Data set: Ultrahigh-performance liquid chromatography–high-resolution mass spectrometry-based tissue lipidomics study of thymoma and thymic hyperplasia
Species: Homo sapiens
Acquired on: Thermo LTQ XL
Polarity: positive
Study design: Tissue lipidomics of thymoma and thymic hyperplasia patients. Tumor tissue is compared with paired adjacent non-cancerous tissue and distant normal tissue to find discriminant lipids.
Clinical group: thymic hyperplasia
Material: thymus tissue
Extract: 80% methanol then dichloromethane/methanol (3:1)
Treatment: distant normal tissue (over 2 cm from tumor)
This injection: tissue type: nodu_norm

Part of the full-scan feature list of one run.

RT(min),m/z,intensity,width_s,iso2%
7.48,966.207,1.3e4,14,-
7.48,811.525,1.2e4,13,-
7.48,1125.910,1.0e4,13,-
7.48,816.586,8.7e3,18,-
7.49,742.619,5.2e4,13,35
7.49,742.498,3.4e4,14,-
7.49,742.667,2.6e4,9,-
7.49,744.558,2.2e4,8,-
7.49,742.712,1.8e4,10,-
7.49,788.505,1.6e4,7,-
7.49,815.562,1.2e4,10,-
7.49,854.573,1.0e4,14,-
7.51,760.595,1.7e4,10,-
7.51,743.453,1.0e4,8,-
7.52,794.641,1.5e4,8,-
7.52,826.558,1.4e4,21,-
7.52,742.863,8.1e3,10,-
7.54,788.580,2.2e4,13,-
7.54,875.532,1.7e4,11,-
7.54,759.606,1.7e4,11,-
7.54,785.622,1.0e4,15,-
7.54,788.601,9.9e3,18,-
7.55,771.598,7.2e4,16,-
7.55,742.470,2.1e4,16,-
7.55,742.674,2.0e4,12,-
7.55,603.501,1.7e4,12,-
7.55,412.378,1.3e4,32,-
7.55,189.097,8.1e3,9,-
7.57,522.524,6.4e4,9,-
7.57,198.271,3.2e4,17,-
7.57,758.537,2.8e4,24,-
7.57,705.577,2.0e4,24,-
7.57,862.578,1.9e4,12,-
7.57,784.553,1.8e4,8,-
7.57,810.523,1.6e4,14,-
7.57,789.512,9.4e3,6,-
7.58,888.593,9.1e3,12,-
7.60,384.333,1.0e4,14,-
7.60,788.612,9.1e3,11,-
7.60,103.123,8.5e3,15,-
